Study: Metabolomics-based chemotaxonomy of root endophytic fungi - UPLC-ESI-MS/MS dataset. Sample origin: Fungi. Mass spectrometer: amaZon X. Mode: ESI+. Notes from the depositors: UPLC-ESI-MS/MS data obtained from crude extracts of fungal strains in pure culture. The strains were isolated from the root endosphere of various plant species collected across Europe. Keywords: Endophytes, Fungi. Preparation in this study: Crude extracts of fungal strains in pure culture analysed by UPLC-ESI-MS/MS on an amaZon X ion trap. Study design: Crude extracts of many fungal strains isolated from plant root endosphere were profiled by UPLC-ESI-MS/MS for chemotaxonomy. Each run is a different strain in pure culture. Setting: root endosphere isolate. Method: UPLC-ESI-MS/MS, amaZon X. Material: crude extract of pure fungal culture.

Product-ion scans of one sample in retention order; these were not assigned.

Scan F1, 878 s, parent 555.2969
255.1339|0.047
273.0720|0.054
282.3234|0.081
298.3106|1.000
299.3360|0.164
300.3295|0.161
313.1637|0.071
509.2527|0.055
511.1416|0.158
530.7428|0.046
536.5400|0.069
537.5085|0.064
538.4802|0.064
539.4030|0.061

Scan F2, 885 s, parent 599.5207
201.1574|0.230
371.3654|0.398
418.1471|0.213
419.2355|0.165
432.2328|1.000
433.2393|0.345
475.2791|0.210
487.2578|0.228
493.2219|0.160
550.4281|0.245
555.2383|0.724
581.1029|0.217
581.3608|0.182
582.3162|0.299

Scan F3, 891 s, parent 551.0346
296.3557|0.090
298.3644|0.821
300.1116|0.083
341.3436|0.106
425.1295|0.121
439.3188|0.102
465.1629|0.222
493.2766|0.073
506.3290|0.086
531.3483|0.195
532.3138|0.098
533.2705|0.517
534.2891|0.188
535.3547|1.000

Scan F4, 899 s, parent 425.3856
267.3344|0.378
308.1158|0.249
340.7424|0.371
357.1882|0.266
365.0533|0.375
368.1469|0.354
374.3369|0.233
384.1331|0.368
393.4593|0.252
397.3656|0.198
403.2104|0.221
407.2375|1.000
408.2090|0.683
409.2459|0.256

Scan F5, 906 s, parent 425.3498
187.0682|0.043
214.9882|0.044
217.1190|0.041
284.0813|0.048
295.9598|0.067
357.1833|0.077
365.2025|0.078
366.2898|0.046
377.1159|0.036
379.1738|0.036
406.3055|0.143
407.2433|0.351
408.2259|0.064
423.2171|1.000

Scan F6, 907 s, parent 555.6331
280.1689|0.195
298.2804|0.418
327.2457|0.184
335.1180|0.177
371.1061|0.211
407.9985|0.664
449.1616|0.180
494.2396|0.288
511.2585|1.000
521.2700|0.586
521.4271|0.237
536.3464|0.261
537.1813|0.221
538.3496|0.212

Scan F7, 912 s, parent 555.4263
327.1806|0.538
405.3090|0.234
408.0102|0.489
439.2582|0.737
442.2652|0.242
509.2982|0.282
511.1945|1.000
515.1040|0.248
519.8994|0.341
521.4798|0.475
535.2109|0.304
536.3979|0.272
537.3984|0.616
539.2642|0.285

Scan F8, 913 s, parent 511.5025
243.0990|0.426
283.2329|0.542
303.1494|0.522
327.2032|0.769
397.3141|0.671
401.3017|0.467
449.2627|0.568
465.2300|0.473
467.2196|1.000
468.1974|0.366
493.2981|0.426
494.3784|0.545
495.2744|0.644
507.2365|0.771

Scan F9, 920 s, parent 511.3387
256.1494|0.348
283.1273|0.381
311.2704|0.193
327.1794|0.979
405.1477|0.272
423.2495|0.461
449.3987|0.189
450.3113|0.276
454.4592|0.225
467.1906|1.000
492.4157|0.194
493.3077|0.363
495.2434|0.617
509.1882|0.256

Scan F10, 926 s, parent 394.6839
115.0999|0.023
133.1049|0.020
134.0935|1.000
135.1233|0.089
251.1012|0.021
252.1910|0.051
282.1849|0.065
283.2773|0.024
295.2297|0.017
308.2905|0.021
322.2239|0.317
323.2472|0.440
324.3159|0.048
377.3809|0.021

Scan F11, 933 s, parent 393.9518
134.0961|0.053
171.0708|0.050
199.0977|0.075
211.1018|0.120
213.1027|0.043
251.1331|0.057
253.1160|0.038
267.1838|0.227
268.1496|1.000
269.1629|0.378
309.2309|0.092
335.2159|0.100
336.1502|0.038
375.2858|0.047

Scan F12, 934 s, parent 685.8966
301.2091|0.368
405.2012|0.931
428.8659|0.401
515.2338|0.718
535.4594|0.303
555.2095|0.324
558.2410|0.304
585.4805|0.328
599.0618|0.348
599.2512|0.383
649.3970|1.000
666.2963|0.323
668.2720|0.531
679.0533|0.390

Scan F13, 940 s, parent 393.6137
134.1295|0.158
199.0773|0.098
211.1591|0.068
251.1521|0.101
267.1355|0.234
268.1448|1.000
269.1437|0.441
270.1545|0.055
309.1393|0.068
322.2021|0.056
323.2139|0.095
335.2098|0.154
336.2415|0.051
375.2361|0.094

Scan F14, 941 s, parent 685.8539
429.0719|0.299
432.1156|0.160
454.1805|0.154
597.3447|0.383
599.2638|1.000
600.1812|0.322
601.2681|0.232
625.3968|0.156
627.2095|0.150
643.1778|0.209
643.4074|0.304
649.4786|0.255
683.3312|0.447
684.2707|0.269

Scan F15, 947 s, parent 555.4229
270.2119|0.328
282.8606|0.208
317.0347|0.157
333.1501|0.156
371.2314|0.160
407.9496|0.387
467.2693|0.336
479.1967|0.145
493.2101|0.183
511.2245|1.000
512.2438|0.175
536.5767|0.163
537.3646|0.314
538.3955|0.254

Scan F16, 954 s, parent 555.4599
238.2405|0.188
270.1837|0.240
298.2505|0.484
371.1974|0.250
372.1570|0.248
408.0086|0.945
408.9758|0.315
449.1730|0.344
493.2013|0.345
511.1911|1.000
512.2612|0.187
536.6093|0.484
537.3082|0.353
538.3292|0.300

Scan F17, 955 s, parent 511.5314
283.0990|0.729
303.0784|0.314
327.1919|0.335
423.2369|0.190
449.3481|0.178
456.0843|0.211
467.2181|1.000
468.1037|0.214
469.1917|0.182
493.2246|0.456
494.3586|0.470
495.1919|0.330
507.3411|0.238
509.5142|0.165

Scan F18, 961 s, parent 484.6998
142.0937|0.395
156.1384|0.047
174.0997|1.000
175.1537|0.222
311.3471|0.562
312.2725|0.107
344.2167|0.084
344.4220|0.039
384.2709|0.399
409.3348|0.056
424.4999|0.060
428.1301|0.043
429.1779|0.028
465.4612|0.027

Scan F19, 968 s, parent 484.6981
142.0998|0.315
170.0772|0.109
174.1507|1.000
202.0248|0.151
227.1161|0.079
283.1688|0.489
284.1412|0.089
305.0953|0.105
311.3275|0.648
341.1703|0.099
384.2945|0.514
439.3134|0.094
441.2293|0.085
466.3241|0.375

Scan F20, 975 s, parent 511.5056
183.1589|0.204
272.2092|0.185
283.2841|0.224
303.0787|0.328
327.1420|1.000
397.2288|0.181
449.3570|0.145
457.3084|0.158
465.1915|0.166
465.3748|0.211
467.2161|0.847
492.3362|0.201
493.2759|0.419
495.2513|0.295

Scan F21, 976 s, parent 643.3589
301.0975|0.091
427.1943|0.092
473.1878|1.000
474.1705|0.260
475.1664|0.417
476.1790|0.127
511.1667|0.111
555.1830|0.168
557.1290|0.119
597.4608|0.092
599.2527|0.555
600.1812|0.119
600.3594|0.100
601.4766|0.109

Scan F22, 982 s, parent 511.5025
279.9912|0.462
283.0918|0.843
303.0591|0.348
327.1592|0.529
379.1388|0.232
390.9324|0.242
423.1474|0.363
439.3968|0.323
448.9919|0.322
467.2394|1.000
483.1179|0.392
493.1995|0.396
493.7730|0.277
495.3829|0.831

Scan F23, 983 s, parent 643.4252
248.0846|0.239
413.2404|0.259
473.2080|1.000
474.1677|0.458
475.1805|0.938
476.1695|0.367
493.2259|0.223
503.4444|0.226
555.2093|0.430
571.4839|0.356
599.1779|0.891
600.2394|0.669
625.3973|0.243
641.3723|0.541

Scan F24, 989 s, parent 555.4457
214.9431|0.136
287.1877|0.153
347.1150|0.212
398.3531|0.170
408.0060|0.525
449.1323|0.129
511.2143|1.000
512.2070|0.147
513.2212|0.127
514.5378|0.206
536.5288|0.225
537.3068|0.266
538.2632|0.238
539.3914|0.174

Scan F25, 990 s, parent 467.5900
149.1135|0.317
199.0397|0.460
239.0661|0.968
259.0576|0.818
283.0920|0.535
348.2410|0.333
355.1159|0.674
421.2429|0.896
423.1535|1.000
449.4432|0.741
451.0540|0.395
451.3428|0.785
452.1816|0.617
463.2717|0.314

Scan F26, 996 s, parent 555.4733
298.2719|0.204
406.0299|0.236
408.0097|0.543
455.4286|0.191
467.2112|0.209
472.4284|0.181
511.1933|1.000
512.2895|0.324
514.3656|0.240
519.3098|0.272
532.7406|0.207
537.3141|0.279
538.3671|0.294
553.4854|0.196

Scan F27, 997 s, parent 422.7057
134.1069|0.724
135.0657|0.062
148.0860|0.144
195.0538|0.066
196.0735|0.053
296.2037|0.118
297.2408|0.042
322.2062|0.080
323.2403|0.048
336.2928|1.000
336.9420|0.051
337.2725|0.533
338.2145|0.102
350.2271|0.170

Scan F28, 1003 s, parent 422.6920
120.1224|0.039
134.1089|0.382
135.1415|0.020
148.0811|0.121
195.1153|0.033
296.2628|0.105
297.2064|0.024
322.2023|0.089
323.3002|0.036
336.2535|1.000
337.2453|0.360
338.2395|0.066
350.3070|0.112
351.2846|0.091

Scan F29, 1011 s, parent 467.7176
137.1137|0.580
173.0636|0.645
239.0979|1.000
259.0392|0.827
284.0981|0.640
311.0345|0.576
317.0870|0.564
335.1131|0.553
421.3215|0.568
423.1435|0.753
423.3464|0.556
426.0539|0.527
449.1352|0.744
451.2345|0.918

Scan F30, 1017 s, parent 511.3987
228.2399|0.370
256.2515|0.210
259.1199|0.405
283.1240|0.615
303.0164|0.399
327.2079|0.986
423.1526|0.348
439.2731|0.321
449.1160|0.539
450.4446|0.239
465.2883|0.258
467.2085|1.000
493.2347|0.852
495.2996|0.719
